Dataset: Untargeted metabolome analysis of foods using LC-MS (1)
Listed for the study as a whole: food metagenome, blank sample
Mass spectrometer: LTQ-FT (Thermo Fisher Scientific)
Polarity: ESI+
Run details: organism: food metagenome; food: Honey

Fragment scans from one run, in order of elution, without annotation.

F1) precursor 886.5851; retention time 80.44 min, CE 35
868.7426,1000;802.6115,206;850.6884,166;832.6552,146

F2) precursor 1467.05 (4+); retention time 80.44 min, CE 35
1939.1288,1000;1963.5377,899;1998.8557,749;1926.0126,382;1933.6625,331;1951.8489,294;1970.4757,241;1986.4690,203;1982.6403,195;1976.8661,160;1990.5618,154;1961.6267,143;1744.5856,123;1917.7203,123;1980.2820,118;1960.5326,116;1915.1603,111;1921.1887,110;1967.6903,109;1979.2126,96;1959.1969,95;1993.8756,68;1966.9086,68;1943.6023,66;1975.8148,65;1964.2770,55;1971.8142,55;1956.5497,49

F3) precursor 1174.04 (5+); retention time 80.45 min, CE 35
1930.0936,1000;1970.4901,940;1912.0354,462;1956.6864,438;1878.9415,362;1967.3409,353;1980.0417,344;1980.8544,308;1926.6163,264;1997.2107,233;1983.9142,198;1751.1342,198;1880.0907,190;1998.8741,174;1982.8445,162;1973.9675,145;1931.4698,141;1407.6610,140;1977.3912,126;1155.5425,117;1899.7433,110;1978.6107,103;1279.5562,96;1996.0221,92;1875.7269,91;1913.5951,83;1354.1010,76;1958.0769,75

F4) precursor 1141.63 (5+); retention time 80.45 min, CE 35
1892.4994,1000;1932.1345,489;1997.0217,367;1941.3253,278;1916.2325,260;1989.9001,235;1981.8578,203;1997.7849,193;1994.5446,189;1983.9442,184;1987.3453,154;1897.2800,124;1951.1648,117;1958.5262,111;1988.0076,110;1952.8822,103;1926.9563,92;1939.6635,86;1933.3376,84;1123.2444,81;1974.2836,69;1930.8420,68;1366.7770,66;1999.4183,59;1967.5178,53;1992.3236,51;1896.6210,49;1928.0475,49

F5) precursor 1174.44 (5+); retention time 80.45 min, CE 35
1984.6018,1000;1155.9243,841;1870.5690,627;1934.8738,604;1975.2365,461;1990.4772,460;1407.7190,452;1970.4242,412;1974.3746,398;1957.7523,307;1993.4117,270;1849.6023,241;1918.7737,237;1308.1527,213;1279.5272,178;1969.6144,156;1854.1149,149;1919.5984,133;1126.6375,128;1937.3422,126;1354.5662,125;1995.2482,117;1028.7635,113;1962.6678,112;1972.3635,111;1979.9337,109;1988.7821,102;1940.9880,100

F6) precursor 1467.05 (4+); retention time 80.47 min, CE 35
1981.0382,1000;1957.3024,870;1929.6488,641;1984.5104,576;1833.1814,533;1986.8456,513;1983.3973,376;1956.4452,357;1954.9305,197;1960.5833,187;1988.5857,175;1947.8792,168;1790.6057,159;1993.5072,151;1982.1653,125;1987.7762,124;1880.5505,120;1915.8209,111;1893.6129,97;1877.1102,97;1998.9182,95;1892.8419,84;1882.0598,83;1967.5924,79;1888.7931,79;1985.4491,77;1853.5927,73;1965.5051,71

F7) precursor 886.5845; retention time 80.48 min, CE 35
868.6842,1000;802.6342,219;850.7769,126;832.5181,113

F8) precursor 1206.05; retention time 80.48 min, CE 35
1957.4362,1000;1983.2130,429;1995.5673,306;1948.3210,287;1922.6058,268;1998.5326,260;1940.8834,215;1976.4495,190;1994.1755,170;1950.9324,169;1913.5846,142;1993.0150,83;1943.3741,67;1988.8123,60;1863.9163,59;1968.5775,57;1900.7590,54;1961.5323,49;1991.7000,48;1978.8427,45;1997.1614,42;1875.9283,36;1879.1819,35;1984.0624,35;1935.0507,34;1977.2233,34;1865.6320,31;1944.0748,27

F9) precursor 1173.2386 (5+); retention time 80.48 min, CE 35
1998.1541,1000;1924.1395,690;1976.9652,615;1987.4960,364;1914.9469,314;1945.0399,267;1934.0803,259;1967.8541,257;1973.2716,102;1849.5050,99;1902.9832,79;1941.8253,78;1874.3837,76;1984.9833,75;1958.5797,73;1940.3031,64;1996.7399,62;1999.7278,62;1990.6256,58;1876.1429,51;1970.3480,49;1995.9554,44;1964.9622,41;1856.3134,41;1951.7618,41;1975.5427,40

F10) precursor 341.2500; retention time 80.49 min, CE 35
323.3239,1000;247.1217,79

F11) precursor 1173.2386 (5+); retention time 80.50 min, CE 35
1984.7767,1000;1925.7659,245;1971.4901,239;1952.8673,187;1938.9158,179;1932.7379,176;1972.8849,160;1993.0685,107;1969.6971,105;1953.9738,97;1992.1155,78;1987.2913,77;1978.0341,72;1947.4700,68;1960.4513,63;1968.4470,57;1407.2634,55

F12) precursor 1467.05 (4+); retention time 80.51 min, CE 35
1967.3248,1000;1844.5782,877;1924.3567,269;1917.5907,241;1793.6213,214;1964.4983,214;1992.4510,210;1996.6364,199;1985.7743,172;1983.4034,154;1971.6691,143;1979.3928,138;1981.2659,132;1970.8817,131;1953.1237,127;1972.3192,108;1921.1410,100;1910.4968,96;1968.6293,95;1919.7668,92;1940.5358,86;1969.2996,85;1783.1779,83;1960.9176,76;1839.7245,70;1928.1581,67;1977.3859,64;1929.6261,59

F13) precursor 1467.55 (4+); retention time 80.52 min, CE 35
1885.5135,1000;1959.6404,945;1880.3879,690;1870.5398,553;1904.1560,510;1937.3739,509;1922.3098,449;1977.6433,415;1989.3821,371;1996.7091,302;1993.4877,281;1895.4348,258;1951.2960,253;1967.6864,245;1951.9353,234;1956.9742,221;1991.3441,210;1917.7433,203;1957.9635,203;1916.4558,173;1889.8175,163;1908.3685,163;1990.2877,149;1939.5236,146;1862.7738,145;1999.8739,143;1816.1204,137;1954.2605,123

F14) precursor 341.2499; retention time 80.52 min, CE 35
323.2486,1000;305.3226,43

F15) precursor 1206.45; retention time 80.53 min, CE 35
1975.7913,1000;1788.7142,938;1926.8108,927;1991.4037,699;1996.9329,490;1957.6604,370;1992.2360,338;1945.9120,279;1931.9388,262;1979.0587,256;1998.3927,235;1939.0094,203;1913.7996,167;1983.0236,160;1885.6110,155;1962.3411,149;1961.4720,144;1993.4916,117;1988.4313,104;1946.7162,99;1911.9504,95;1994.1083,90;1967.1345,89;1865.5071,85;1930.3864,79;1890.5182,75;1987.4218,71;1808.0626,70

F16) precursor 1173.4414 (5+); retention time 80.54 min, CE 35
1961.7753,1000;1976.8812,892;1993.5890,761;1869.8655,722;1965.0775,516;1991.5907,476;1992.3282,472;1994.5812,421;1931.6888,385;1926.6840,346;1921.9441,317;1949.6281,272;1813.2708,235;1968.5189,191;1935.4830,164;1939.8822,162;1155.3540,160;1895.1912,155;1990.2777,153;1957.4921,151;1989.2721,145;1982.7805,141;1996.7162,140;1980.0470,133;1987.4338,129;1945.7034,126;1963.7034,123;1797.2590,116

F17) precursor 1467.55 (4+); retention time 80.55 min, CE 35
1936.0177,1000;1965.7977,983;1953.2341,685;1990.5287,628;1957.8937,593;1993.0367,396;1997.4794,391;1989.8503,390;1963.3324,293;1982.1998,290;1999.8212,281;1998.3083,280;1984.7478,193;1976.0653,169;1913.5326,162;1988.3733,161;1978.1630,134;1991.5975,113;1866.1848,107;1978.8557,101;1968.0579,101;1983.4669,101;1898.5818,66;1893.0560,61;1986.6711,44;1948.5297,42;1881.7274,41

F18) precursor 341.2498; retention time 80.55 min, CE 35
323.3760,1000;247.2030,41

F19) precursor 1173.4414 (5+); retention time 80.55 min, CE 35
1924.6832,1000;1939.5709,360;1981.5588,216;1991.8065,141;1954.4032,125;1916.1879,118;1908.5056,97;1904.5389,94;1988.9172,93;1962.3499,77;1944.7428,62;1968.2299,59;1960.2987,59;1865.3571,59;1986.3553,55;1845.8046,51;1931.6234,47;1971.4279,42

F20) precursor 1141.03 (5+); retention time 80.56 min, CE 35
1982.6498,1000;1916.1057,418;1926.8405,257;1977.3088,256;1978.8778,183;1998.5367,133;1994.8368,125;1960.3966,122;1947.9114,121;1980.5232,111;1923.9270,101;1956.4459,100;1913.9701,99;1989.7927,91;1944.9281,88;1965.3798,85;1890.3241,83;1986.4237,79;1931.9418,77;1809.2128,70;1948.9496,67;1978.0997,64;1900.0795,63;1953.9100,59;1961.2689,58;1911.1384,53;1946.1715,52;1921.6383,49

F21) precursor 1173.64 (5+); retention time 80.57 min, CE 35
1985.9152,1000;1960.8077,545;1970.4280,294;1876.2482,207;1987.8990,207;1959.0353,173;1949.5372,122;1959.6505,114;1991.3402,111;1947.2623,97;1975.3453,95;1951.3041,88;1979.6818,82;1956.1639,82;1935.5463,78;1407.3964,73;1978.3772,60;1125.9067,57;1954.2723,55;1910.0201,49;1955.1278,47;1964.5354,44

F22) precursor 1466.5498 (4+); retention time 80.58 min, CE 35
1986.4196,1000;1947.0979,916;1997.4000,561;1958.5222,487;1973.3068,486;1988.9294,395;1981.4086,383;1961.7611,336;1994.4022,319;1983.9034,230;1990.8918,223;1894.2408,210;1995.8383,210;1867.8318,199;1931.7394,196;1976.2904,171;1971.5743,146;1896.3007,141;1923.0710,140;1917.5541,134;1951.3937,108;1984.8284,107;1881.5994,101;1898.5436,91;1970.4479,86;1936.0914,73;1930.1686,68;1992.4993,64

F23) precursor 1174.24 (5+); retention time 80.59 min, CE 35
1407.5619,1000;1914.6613,621;1155.6863,612;1952.0013,402;1998.5378,313;1934.1527,296;1307.7947,285;1992.8074,268;1279.6202,238;1958.7814,222;1969.7390,204;1900.9955,179;1954.4989,153;1126.2538,151;1965.3977,145;1967.9408,144;1251.4529,104;1999.6407,100;1990.3463,100;1963.2731,93;1981.4781,91;1035.5117,89;1921.4567,82;1944.7849,75;1149.8463,68;1984.8792,66;1994.6667,65;1158.5208,64

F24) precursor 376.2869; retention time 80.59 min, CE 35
358.9302,1000;341.1357,867;311.0310,250;327.2971,175;297.1348,151;295.3510,128;313.3026,99;345.2935,74;328.6988,67;349.0552,59;325.1895,44

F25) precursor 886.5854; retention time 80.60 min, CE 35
868.6589,1000;869.7348,761;802.7169,201;850.6735,107;803.7466,107;832.6473,104;833.6257,89;851.7451,64

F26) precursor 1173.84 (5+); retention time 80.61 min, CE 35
1997.7599,1000;1155.5510,537;1918.9410,503;1938.7053,499;1930.8846,355;1990.7535,251;1825.5338,247;1987.9806,219;1944.5671,200;1407.1913,196;1993.8497,189;1945.4413,186;1968.5828,179;1994.6971,168;1921.2880,164;1960.0382,154;1982.0577,150;1939.4299,144;1907.1346,140;1973.9503,139;1307.7444,132;1948.2117,129;1151.8969,127;1953.4495,117;1928.3014,110;1980.7301,109;1984.9241,107;1986.7604,105

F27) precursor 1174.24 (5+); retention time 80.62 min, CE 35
1966.7538,1000;1407.6222,848;1155.6013,711;1998.5604,558;1947.2413,484;1968.8875,357;1991.7826,315;1936.3512,249;1942.6620,189;1955.9739,175;1915.7053,172;1279.4965,171;1251.0878,139;1354.3737,130;1967.8007,128;1975.4208,125;1022.3865,124;1307.5197,123;1997.0204,110;1152.1741,108;1126.2893,101;1150.0775,100;1382.8831,98;1971.7201,85;1981.1570,77;1996.2118,76;1945.4286,74;1892.5441,72

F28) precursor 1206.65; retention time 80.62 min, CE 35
1188.0303,1000;1158.4658,424;1189.0125,237;1076.5117,215;1052.5952,204;1182.2649,157;1141.8928,94;1157.2559,79;1115.9364,78

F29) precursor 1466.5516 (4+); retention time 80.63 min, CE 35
1981.5299,1000;1998.7626,378;1984.7162,355;1969.6038,238;1893.1298,207;1973.2078,185;1983.2518,180;1925.2777,167;1936.7433,163;1978.8972,163;1954.5341,157;1945.3239,151;1902.3573,143;1955.4579,136;1990.9105,127;1990.2141,126;1963.7854,119;1960.0699,116;1994.3583,102;1962.2024,90;1999.5491,84;1970.2064,70;1982.5514,67;1888.5253,65;1997.3636,64;1908.7213,60;1993.4612,59;1909.3807,57

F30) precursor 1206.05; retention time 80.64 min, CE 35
1182.1057,1000

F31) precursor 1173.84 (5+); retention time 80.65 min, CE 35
1977.4974,1000;1968.1990,468;1991.3427,391;1984.1991,383;1875.8748,357;1407.3938,323;1979.9589,293;1948.9359,267;1959.8431,247;1155.3330,235;1985.7496,226;1905.0309,199;1950.1407,135;1022.0975,121;1966.4388,117;1148.6355,109;1307.6003,106;1840.6207,101;1336.3158,96;1150.0160,87;1899.7443,86;1981.0397,83;1122.6003,83;1886.1801,82;1940.9050,76;1303.0972,76;1999.9047,76;1035.4824,74

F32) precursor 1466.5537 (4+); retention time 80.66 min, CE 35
1962.3186,1000;1967.8235,361;1979.1630,228;1987.7542,217;1994.9696,205;1846.2454,189;1999.3751,166;1938.4885,149;1956.8235,146;1982.4462,133;1918.6320,127;1880.0002,113;1890.0262,108;1942.2313,104;1914.4539,102;1952.8298,90;1974.7084,85;1931.1238,81;1920.9763,73;1841.2566,69;1976.7931,65;1992.1205,64;1963.1498,48;1790.9454,48;1991.3280,47;1953.9852,47;1875.3610,46;1891.2195,44

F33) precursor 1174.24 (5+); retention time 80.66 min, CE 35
1970.0823,1000;1949.0720,754;1407.6517,715;1155.6084,493;1981.2687,312;1917.9891,291;1964.4027,276;1975.3489,254;1931.9225,230;1279.5209,199;1993.7595,188;1152.1302,184;1989.9315,184;1982.2468,181;1126.5317,168;1973.2401,143;1251.1826,136;960.2273,131;1950.1501,131;1307.9469,123;1758.8807,116;1956.3712,115;999.5033,104;1977.1682,99;1900.2566,93;1977.8500,91;1444.3702,74;1967.0260,74

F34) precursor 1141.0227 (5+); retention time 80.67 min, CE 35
1959.4613,1000;1920.0824,479;1996.0909,357;1833.3645,343;1926.1102,306;1960.5892,263;1977.5388,192;1906.9061,163;1994.2234,150;1862.2201,129;1964.3243,129;1875.1111,129;1123.1340,123;1998.9232,118;1093.4486,111;1962.9089,101;1943.6038,92;1990.3981,91;1238.9927,87;1847.1173,75;1366.9154,68;1947.6550,67;1952.5360,59

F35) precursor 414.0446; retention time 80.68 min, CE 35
324.0245,1000;395.3575,277;396.2054,155;294.1966,98;243.1293,64;297.2952,50;293.3236,41

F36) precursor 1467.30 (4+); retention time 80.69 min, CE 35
1993.2562,1000;1962.1656,706;1978.6066,432;1949.0740,419;1896.4222,279;1990.3109,234;1831.5309,163;1847.9329,128;1991.8602,111;1931.0345,100;1969.8928,85;1970.7644,82;1966.6234,69;1983.6273,57;1987.3728,52;1989.6227,51;1844.6506,47;1935.3342,43;1953.7893,42;1975.9728,41;1666.5201,41;1888.3409,40

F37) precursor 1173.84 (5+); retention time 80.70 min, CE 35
1972.5062,1000;1990.1886,545;1974.9781,211;1958.1622,192;1155.5234,182;1980.9049,177;1973.6068,172;1987.8649,142;1948.9631,132;1995.2913,130;1965.3873,127;1407.4006,118;1954.1935,115;1962.1327,105;1982.4972,102;1903.6848,79;1986.2664,75;1952.5979,68;1989.3669,66;1953.5754,54;1326.7992,46;1028.1636,46;1985.4094,45;1960.4597,44;1929.5573,44

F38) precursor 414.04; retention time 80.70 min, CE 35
324.0578,1000;395.9710,189;293.9737,138;395.2746,135;325.3298,64;301.1134,41

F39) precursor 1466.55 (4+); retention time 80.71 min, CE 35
1965.2902,1000;1873.3020,358;1947.9241,314;1964.4105,306;1983.3534,301;1991.6882,270;1886.3480,238;1980.2317,217;1958.5774,213;1909.4006,210;1982.5477,181;1716.0453,163;1948.6630,145;1984.0424,130;1889.9225,106;1940.8567,104;1977.8390,103;1986.7299,103;1935.6580,102;1998.7758,91;1988.3368,89;1787.4122,88;1974.9426,75;1953.7380,65;1912.3065,58;1989.8494,49;1999.8934,49;1986.0592,45

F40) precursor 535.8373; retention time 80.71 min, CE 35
517.2053,1000;526.7105,944;353.0887,403;476.5074,275;323.1671,228;446.0253,153;281.2814,147;445.4152,116;350.8607,114;500.2066,103;254.9196,97;489.1205,81;327.8885,77;293.9788,72

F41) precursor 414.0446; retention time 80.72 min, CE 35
324.0365,1000;395.9917,135;293.9430,84;395.3087,65

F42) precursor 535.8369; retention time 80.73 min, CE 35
478.5782,1000;518.0707,631;504.3464,347;481.1248,294;276.2524,278;358.4038,261;499.1431,251;304.1802,224;240.7277,191;429.1086,180;519.2151,147;321.0703,130

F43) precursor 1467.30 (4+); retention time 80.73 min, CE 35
1972.1124,1000;1984.8046,815;1999.9681,575;1981.6334,483;1969.4709,469;1992.9753,281;1894.2906,267;1993.7594,253;1997.7882,240;1989.8910,207;1979.2582,168;1924.5277,147;1905.8414,141;1978.4244,117;1987.7848,115;1990.8240,96;1935.0990,94;1944.6179,93;1998.7186,83;1740.5117,82;1861.8224,81;1963.0367,80;1872.0798,62;1930.6892,60;1986.0206,52;1449.2050,50;1925.8297,49;1974.6493,47

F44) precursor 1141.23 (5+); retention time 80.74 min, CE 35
1979.1786,1000;1964.6327,522;1998.0656,310;1811.3304,291;1988.5212,281;1980.3517,158;1950.3342,136;1974.2521,126;1948.2064,102;1940.3033,69;1991.5798,68;1913.1199,67;1977.3923,64;1992.6981,62;1975.1366,60;1876.9791,55;1983.9669,54;1941.6980,53;1943.6071,50;1999.4153,50;1617.7372,49;1984.7252,41;1986.5468,41

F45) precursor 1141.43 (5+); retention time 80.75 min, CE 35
1980.8473,1000;1995.2059,945;1997.3860,657;1963.1555,572;1976.1378,555;1951.2462,465;1867.8323,305;1931.3499,226;1993.8339,199;1846.8088,162;1985.2156,140;1933.8625,112;1944.0062,110;1123.1606,100;1885.5969,91;1956.0090,89;1984.1721,85;1367.1475,82;1922.1835,81;1267.2166,78;1909.1144,73;1907.8873,62;1897.3995,61;1238.8423,56;1851.0129,52;1900.6212,52;1968.9078,50;900.6857,48

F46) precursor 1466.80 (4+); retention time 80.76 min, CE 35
1962.5262,1000;1990.2194,715;1985.1062,579;1999.3488,571;1969.4680,449;1943.9308,398;1992.4016,303;1914.5778,269;1961.8816,206;1983.5875,164;1885.3773,123;1987.5588,111;1978.1609,110;1867.7410,109;1875.0157,100;1996.6381,90;1697.7128,79;1984.4288,74;1830.8334,66;1922.8055,59;1966.7278,51;1959.0800,51;1894.5985,50;1941.0300,46;1859.7765,43;1839.5223,41

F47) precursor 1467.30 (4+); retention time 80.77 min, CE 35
1991.2277,1000;1958.1635,217;1992.6488,208;1994.9075,155;1999.7162,106;1963.1976,64

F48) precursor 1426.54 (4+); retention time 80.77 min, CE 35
1965.1835,1000;1943.5680,315;1954.8607,228;1995.8777,182;1984.5115,180;1970.3329,152;1980.0162,127;1930.9952,112;1967.2643,89;1818.1598,85;1955.4991,59;1985.7512,59;1824.1349,58;1989.4910,46

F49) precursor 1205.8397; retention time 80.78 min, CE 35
1187.8412,1000;1182.4329,359

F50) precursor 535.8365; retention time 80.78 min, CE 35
518.1656,1000;347.0667,359;436.3956,175;517.4125,168;247.0609,159;450.3228,154;488.9988,150;507.5101,132;500.0647,120;260.1534,95;258.9483,83;177.0412,81;461.5613,70;348.3339,67;503.2347,63;498.7771,59;475.4850,57;312.9212,57;482.6845,57;344.3378,47;448.3182,44;255.1848,40

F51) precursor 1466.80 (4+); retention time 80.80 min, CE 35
1995.7336,1000;1993.5519,787;1955.7819,609;1950.6415,327;1967.9645,283;1926.5087,283;1895.0876,226;1880.1760,159;1939.3651,111;1817.1774,106;1940.4838,92;1947.8625,91;1953.7556,91;1892.8494,70;1873.6858,65;1970.4060,65;1930.8951,57;1987.1477,56;1867.1125,53;1977.7472,47
